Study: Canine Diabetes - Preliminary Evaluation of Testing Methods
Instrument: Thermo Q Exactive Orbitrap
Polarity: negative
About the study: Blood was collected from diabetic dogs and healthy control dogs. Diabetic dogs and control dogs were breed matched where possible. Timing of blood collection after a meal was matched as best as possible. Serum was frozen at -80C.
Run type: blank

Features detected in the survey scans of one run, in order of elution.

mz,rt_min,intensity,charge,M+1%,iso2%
117.062,15.14,4.2e4,-,-,-
896.561,15.14,3.6e4,-,-,-
141.067,15.14,3.4e4,-,-,-
97.041,15.14,3.0e4,-,-,-
117.046,15.15,2.6e4,-,-,-
148.052,15.16,1.3e5,-,-,-
123.056,15.16,9.4e4,-,-,-
138.067,15.16,8.6e4,-,-,-
186.078,15.16,7.1e4,-,-,-
150.067,15.16,5.9e4,-,-,-
121.040,15.16,5.6e4,-,-,-
191.057,15.16,5.2e4,-,-,-
111.020,15.16,4.7e4,-,-,-
189.078,15.16,4.1e4,-,-,-
187.062,15.16,4.1e4,-,-,-
184.063,15.16,3.9e4,-,-,-
170.047,15.16,3.9e4,-,-,-
162.067,15.16,3.8e4,-,-,-
135.031,15.16,3.7e4,-,-,-
202.073,15.16,3.4e4,-,-,-
160.063,15.16,3.4e4,-,-,-
96.056,15.16,3.2e4,-,-,-
146.072,15.16,3.2e4,-,-,-
169.052,15.16,3.1e4,-,-,-
135.068,15.16,2.9e4,-,-,-
792.534,15.16,2.9e4,-,-,-
179.057,15.16,2.5e4,-,-,-
108.057,15.16,2.4e4,-,-,-
137.035,15.16,2.6e4,-,-,-
104.025,15.17,8.2e4,-,-,-
134.072,15.17,6.5e4,-,-,-
173.047,15.17,4.0e4,-,-,-
164.047,15.17,4.0e4,-,-,-
198.078,15.17,3.9e4,-,-,-
194.974,15.17,3.8e4,-,-,-
190.073,15.17,2.9e4,-,-,-
182.047,15.17,2.5e4,-,-,-
264.160,15.19,3.0e4,-,-,-
144.057,15.21,4.9e4,-,-,-
155.036,15.21,3.1e4,-,-,-
141.021,15.21,2.4e4,-,-,-
148.052,15.21,1.0e5,-,-,-
117.061,15.21,5.4e4,-,-,-
177.078,15.21,2.7e4,-,-,-
108.020,15.21,9.3e4,-,-,-
90.009,15.21,9.0e4,-,-,-
104.025,15.21,7.2e4,-,-,-
95.025,15.21,5.3e4,-,-,-
113.035,15.21,4.4e4,-,-,-
82.029,15.21,4.1e4,-,-,-
164.046,15.21,4.0e4,-,-,-
116.798,15.21,3.8e4,-,-,-
80.025,15.21,3.7e4,-,-,-
127.051,15.21,3.0e4,-,-,-
196.063,15.21,2.8e4,-,-,-
329.233,15.23,2.8e4,-,-,-
137.899,15.23,2.4e4,-,-,-
801.547,15.24,2.6e4,-,-,-
841.580,15.24,3.1e4,-,-,-
798.529,15.24,1.0e5,-,-,-
818.538,15.24,2.7e4,-,-,-
117.061,15.25,5.2e4,-,-,-
776.545,15.25,4.0e4,-,-,-
872.566,15.26,2.6e4,-,-,-
845.566,15.27,3.6e4,-,-,-
135.068,15.27,2.5e4,-,-,-
133.041,15.27,2.5e4,-,-,-
116.796,15.28,6.3e4,-,-,-
533.182,15.28,2.9e4,-,-,-
117.060,15.28,7.3e4,-,-,-
123.056,15.28,7.1e4,-,-,-
792.535,15.28,2.5e4,-,-,-
149.047,15.29,7.5e4,-,-,-
134.072,15.29,5.5e4,-,-,-
117.063,15.29,3.5e4,-,-,-
189.078,15.29,2.9e4,-,-,-
161.083,15.29,2.5e4,-,-,-
144.057,15.29,3.9e4,-,-,-
173.083,15.29,3.5e4,-,-,-
164.047,15.29,3.5e4,-,-,-
117.046,15.29,3.4e4,-,-,-
187.062,15.29,2.6e4,-,-,-
89.024,15.29,6.2e4,-,-,-
137.898,15.29,2.6e4,-,-,-
218.986,15.29,2.5e4,-,-,-
83.930,15.30,4.1e4,-,-,-
186.914,15.31,2.4e4,-,-,-
173.047,15.31,2.9e4,-,-,-
116.962,15.32,1.5e5,-,-,-
299.259,15.32,2.8e4,-,-,-
851.564,15.32,2.5e4,-,-,-
116.895,15.33,1.5e5,-,-,-
90.009,15.33,1.3e5,-,-,-
107.025,15.33,1.2e5,-,-,-
148.052,15.33,1.1e5,-,-,-
108.020,15.33,9.3e4,-,-,-
104.025,15.33,8.6e4,-,-,-
95.025,15.33,5.1e4,-,-,-
155.036,15.33,4.1e4,-,-,-
111.020,15.33,4.0e4,-,-,-
97.041,15.33,4.0e4,-,-,-
80.025,15.33,3.6e4,-,-,-
160.063,15.33,3.0e4,-,-,-
121.041,15.33,3.0e4,-,-,-
170.047,15.33,2.8e4,-,-,-
131.044,15.33,2.7e4,-,-,-
179.057,15.33,2.7e4,-,-,-
96.056,15.33,2.7e4,-,-,-
183.067,15.33,2.7e4,-,-,-
89.014,15.33,2.6e4,-,-,-
146.036,15.33,2.5e4,-,-,-
138.067,15.33,6.3e4,-,-,-
186.078,15.33,5.6e4,-,-,-
150.067,15.33,5.1e4,-,-,-
194.973,15.33,4.1e4,-,-,-
82.029,15.33,3.8e4,-,-,-
113.035,15.33,3.7e4,-,-,-
135.031,15.33,3.3e4,-,-,-
140.047,15.33,2.8e4,-,-,-
190.073,15.33,2.6e4,-,-,-
162.067,15.34,4.0e4,-,-,-
116.963,15.34,1.5e5,-,-,-
112.999,15.35,8.6e4,-,-,-
846.563,15.35,3.3e4,-,-,-
264.161,15.35,2.8e4,-,-,-
159.067,15.36,9.9e4,-,-,-
116.795,15.36,8.1e4,-,-,-
147.067,15.36,7.8e4,-,-,-
184.063,15.36,5.5e4,-,-,-
198.078,15.36,5.5e4,-,-,-
182.047,15.36,4.3e4,-,-,-
187.062,15.36,4.2e4,-,-,-
169.052,15.36,4.1e4,-,-,-
160.052,15.36,3.7e4,-,-,-
177.078,15.36,3.6e4,-,-,-
156.057,15.36,3.3e4,-,-,-
135.057,15.36,2.9e4,-,-,-
167.036,15.36,2.7e4,-,-,-
166.062,15.36,2.4e4,-,-,-
117.060,15.36,1.1e5,-,-,-
116.798,15.37,7.9e4,-,-,-
136.910,15.37,2.5e4,-,-,-
142.982,15.38,2.8e4,-,-,-
799.533,15.38,5.5e4,-,-,-
240.060,15.38,2.6e4,-,-,-
184.063,15.39,3.7e4,-,-,-
144.057,15.39,3.6e4,-,-,-
117.029,15.39,2.9e4,-,-,-
156.057,15.39,2.5e4,-,-,-
150.998,15.39,2.6e4,-,-,-
90.009,15.40,6.6e4,-,-,-
91.030,15.41,1.3e5,-,-,-
928.527,15.41,4.8e4,1,36,-
147.067,15.41,4.4e4,-,-,-
198.079,15.41,3.8e4,-,-,-
116.795,15.42,7.1e4,-,-,-
115.030,15.42,2.7e4,-,-,-
116.895,15.42,1.6e5,-,-,-
116.962,15.44,1.5e5,-,-,-
90.009,15.44,8.8e4,-,-,-
80.025,15.44,3.1e4,-,-,-
220.147,15.45,7.1e4,-,-,-
134.036,15.45,1.2e5,-,-,-
148.052,15.45,1.1e5,-,-,-
171.067,15.45,9.8e4,-,-,-
104.025,15.45,8.1e4,-,-,-
159.068,15.45,7.9e4,-,-,-
186.078,15.45,7.1e4,-,-,-
150.067,15.45,6.9e4,-,-,-
172.063,15.45,6.8e4,-,-,-
147.067,15.45,6.7e4,-,-,-
138.067,15.45,5.8e4,-,-,-
175.062,15.45,5.7e4,-,-,-
125.036,15.45,5.6e4,-,-,-
184.063,15.45,4.8e4,-,-,-
134.072,15.45,4.6e4,-,-,-
189.078,15.45,4.2e4,-,-,-
194.974,15.45,4.2e4,-,-,-
177.078,15.45,3.9e4,-,-,-
146.072,15.45,3.8e4,-,-,-
144.057,15.45,3.8e4,-,-,-
164.047,15.45,3.7e4,-,-,-
187.062,15.45,3.4e4,-,-,-
173.047,15.45,3.4e4,-,-,-
173.083,15.45,3.3e4,-,-,-
161.083,15.45,3.2e4,-,-,-
135.068,15.45,3.1e4,-,-,-
196.063,15.45,3.1e4,-,-,-
146.036,15.45,3.0e4,-,-,-
188.058,15.45,2.9e4,-,-,-
135.031,15.45,2.8e4,-,-,-
162.067,15.45,2.8e4,-,-,-
150.031,15.45,2.8e4,-,-,-
202.073,15.45,2.8e4,-,-,-
108.057,15.45,2.6e4,-,-,-
185.083,15.45,2.6e4,-,-,-
170.047,15.45,2.5e4,-,-,-
137.035,15.45,2.5e4,-,-,-
167.036,15.45,2.5e4,-,-,-
182.047,15.45,2.5e4,-,-,-
155.036,15.45,4.9e4,-,-,-
169.052,15.45,4.1e4,-,-,-
198.078,15.45,4.1e4,-,-,-
156.057,15.45,3.4e4,-,-,-
141.021,15.45,3.4e4,-,-,-
133.041,15.45,2.9e4,-,-,-
140.047,15.45,2.8e4,-,-,-
210.078,15.45,2.7e4,-,-,-
190.073,15.45,2.6e4,-,-,-
818.536,15.46,2.5e4,-,-,-
90.980,15.47,2.9e4,-,-,-
927.525,15.47,1.1e5,-,-,-
258.845,15.47,3.8e4,-,-,-
841.580,15.48,3.2e4,-,-,-
806.582,15.48,3.0e4,-,-,-
112.999,15.48,1.0e5,-,-,-
136.910,15.48,2.5e4,-,-,-
222.847,15.49,2.5e4,-,-,-
89.024,15.49,6.4e4,-,-,-
316.779,15.49,5.0e4,-,-,-
198.079,15.49,3.7e4,-,-,-
156.057,15.49,3.5e4,-,-,-
160.063,15.50,2.9e4,-,-,-
90.009,15.51,4.4e4,-,-,-
147.067,15.51,7.2e4,-,-,-
175.062,15.51,4.9e4,-,-,-
144.057,15.51,4.7e4,-,-,-
198.078,15.51,4.3e4,-,-,-
184.063,15.51,4.1e4,-,-,-
169.052,15.51,4.0e4,-,-,-
155.036,15.51,3.5e4,-,-,-
170.047,15.51,3.4e4,-,-,-
173.083,15.51,3.4e4,-,-,-
177.078,15.51,3.2e4,-,-,-
202.073,15.51,3.1e4,-,-,-
146.072,15.51,3.0e4,-,-,-
187.062,15.51,3.0e4,-,-,-
133.041,15.51,2.9e4,-,-,-
141.021,15.51,2.6e4,-,-,-
137.047,15.51,2.4e4,-,-,-
121.052,15.52,1.1e5,-,-,-
186.078,15.52,8.6e4,-,-,-
149.047,15.52,7.7e4,-,-,-
123.056,15.52,7.1e4,-,-,-
138.067,15.52,6.2e4,-,-,-
150.067,15.52,6.0e4,-,-,-
161.046,15.52,5.5e4,-,-,-
95.025,15.52,5.0e4,-,-,-
191.057,15.52,4.7e4,-,-,-
134.072,15.52,4.5e4,-,-,-
135.031,15.52,3.9e4,-,-,-
722.498,15.52,3.7e4,-,-,-
127.051,15.52,3.3e4,-,-,-
189.078,15.52,3.1e4,-,-,-
150.031,15.52,3.0e4,-,-,-
164.047,15.52,3.0e4,-,-,-
223.798,15.52,2.8e4,-,-,-
190.073,15.52,2.8e4,-,-,-
125.929,15.52,2.8e4,-,-,-
96.056,15.52,2.7e4,-,-,-
113.035,15.52,2.6e4,-,-,-
173.047,15.52,2.5e4,-,-,-
98.906,15.52,2.4e4,-,-,-
901.582,15.52,2.7e4,-,-,-
164.839,15.53,2.6e4,-,-,-
162.842,15.53,2.5e4,-,-,-
83.930,15.54,3.3e4,-,-,-
533.182,15.54,3.1e4,-,-,-
80.025,15.54,2.7e4,-,-,-
792.534,15.54,2.6e4,-,-,-
288.837,15.55,4.1e4,-,-,-
100.905,15.55,2.6e4,-,-,-
748.515,15.55,3.1e4,-,-,-
262.976,15.55,2.5e4,-,-,-
117.060,15.56,1.1e5,-,-,-
116.795,15.57,1.1e5,-,-,-
164.046,15.57,2.7e4,-,-,-
185.083,15.57,2.5e4,-,-,-
90.009,15.57,8.1e4,-,-,-
104.025,15.57,7.5e4,-,-,-
900.579,15.57,4.8e4,-,-,-
141.067,15.58,2.7e4,-,-,-
112.999,15.59,1.0e5,-,-,-
90.009,15.59,5.7e4,-,-,-
896.476,15.59,2.8e4,-,-,-
553.131,15.59,2.4e4,-,-,-
156.057,15.60,2.8e4,-,-,-
149.919,15.61,2.6e4,-,-,-
127.897,15.62,2.6e4,-,-,-
164.046,15.62,3.2e4,-,-,-
82.029,15.62,2.9e4,-,-,-
80.025,15.62,2.8e4,-,-,-
177.078,15.62,2.7e4,-,-,-
160.063,15.62,2.5e4,-,-,-
90.009,15.62,6.7e4,-,-,-
116.795,15.62,6.5e4,-,-,-
186.078,15.62,6.2e4,-,-,-
184.063,15.62,4.5e4,-,-,-
89.014,15.62,2.9e4,-,-,-
146.036,15.62,2.8e4,-,-,-
169.052,15.62,2.8e4,-,-,-
187.062,15.62,2.5e4,-,-,-
160.052,15.62,2.5e4,-,-,-
116.798,15.63,8.1e4,-,-,-
173.083,15.63,3.2e4,-,-,-
97.041,15.63,3.1e4,-,-,-
240.910,15.64,2.5e4,-,-,-
748.515,15.64,3.2e4,-,-,-
254.852,15.65,5.4e4,-,-,-
535.179,15.65,2.7e4,-,-,-
147.067,15.66,6.4e4,-,-,-
191.057,15.66,5.9e4,-,-,-
175.062,15.66,4.1e4,-,-,-
126.031,15.66,2.9e4,-,-,-
141.020,15.66,2.6e4,-,-,-
240.911,15.66,2.5e4,-,-,-
232.932,15.66,3.7e4,-,-,-
581.140,15.67,1.1e5,1,55,36
223.028,15.67,9.2e4,-,-,-
285.065,15.67,3.7e4,-,-,-
174.863,15.67,1.4e5,-,-,-
240.060,15.67,1.3e5,-,-,-
241.056,15.67,7.9e4,-,-,-
90.009,15.67,6.9e4,-,-,-
104.025,15.67,5.9e4,-,-,-
195.906,15.67,4.7e4,-,-,-
95.025,15.67,4.7e4,-,-,-
91.022,15.67,3.8e4,-,-,-
186.078,15.68,5.5e4,-,-,-
194.974,15.68,4.7e4,-,-,-
190.073,15.68,3.2e4,-,-,-
174.926,15.68,2.8e4,-,-,-
134.072,15.68,4.8e4,-,-,-
150.067,15.68,4.3e4,-,-,-
140.047,15.68,3.7e4,-,-,-
184.063,15.68,3.5e4,-,-,-
146.036,15.68,3.0e4,-,-,-
210.078,15.68,2.9e4,-,-,-
146.055,15.68,2.6e4,-,-,-
117.060,15.68,1.3e5,-,-,-
116.795,15.68,1.2e5,-,-,-
116.798,15.69,8.5e4,-,-,-
265.148,15.69,2.6e4,-,-,-
950.520,15.70,3.9e4,-,-,-
198.897,15.70,4.4e4,-,-,-
215.858,15.70,3.2e4,-,-,-
83.930,15.71,3.7e4,-,-,-
90.009,15.72,1.1e5,-,-,-
159.067,15.72,6.8e4,-,-,-
95.025,15.72,4.9e4,-,-,-
82.029,15.72,4.8e4,-,-,-
80.025,15.72,3.5e4,-,-,-
93.020,15.72,2.7e4,-,-,-
176.859,15.72,6.1e4,-,-,-
175.062,15.72,5.4e4,-,-,-
138.067,15.72,5.4e4,-,-,-
198.078,15.72,4.1e4,-,-,-
177.078,15.72,3.1e4,-,-,-
257.858,15.72,4.8e4,-,-,-
553.132,15.73,2.6e4,-,-,-
184.063,15.73,3.7e4,-,-,-
100.004,15.73,3.2e4,-,-,-
182.950,15.73,2.6e4,-,-,-
210.078,15.73,2.4e4,-,-,-
156.057,15.73,2.4e4,-,-,-
102.938,15.73,5.7e4,-,-,-
116.964,15.74,1.3e5,-,-,-
90.009,15.74,8.3e4,-,-,-
202.073,15.74,2.8e4,-,-,-
91.030,15.74,1.2e5,-,-,-
95.025,15.74,6.0e4,-,-,-
116.796,15.75,9.6e4,-,-,-
238.913,15.75,2.4e4,-,-,-
119.933,15.76,6.2e4,-,-,-
117.063,15.76,5.8e4,-,-,-
214.859,15.77,1.6e5,-,-,-
90.009,15.77,9.5e4,-,-,-
104.025,15.77,8.1e4,-,-,-
95.025,15.77,5.2e4,-,-,-
80.025,15.77,3.3e4,-,-,-
101.941,15.77,2.8e4,-,-,-
144.032,15.77,2.9e4,-,-,-
161.914,15.78,3.4e4,-,-,-
172.871,15.78,2.9e4,-,-,-
222.847,15.79,2.8e4,-,-,-
165.019,15.79,2.6e4,-,-,-
327.127,15.79,2.5e4,-,-,-
375.132,15.79,4.9e4,-,-,-
354.829,15.79,3.3e4,-,-,-
250.887,15.79,2.8e4,-,-,-
240.060,15.79,3.2e4,-,-,-
159.067,15.80,1.0e5,-,-,-
90.009,15.80,5.9e4,-,-,-
113.035,15.80,4.2e4,-,-,-
173.047,15.80,3.3e4,-,-,-
258.845,15.80,3.2e4,-,-,-
342.855,15.81,3.2e4,-,-,-
80.025,15.81,2.8e4,-,-,-
261.862,15.81,2.5e4,-,-,-
196.902,15.81,3.3e4,-,-,-
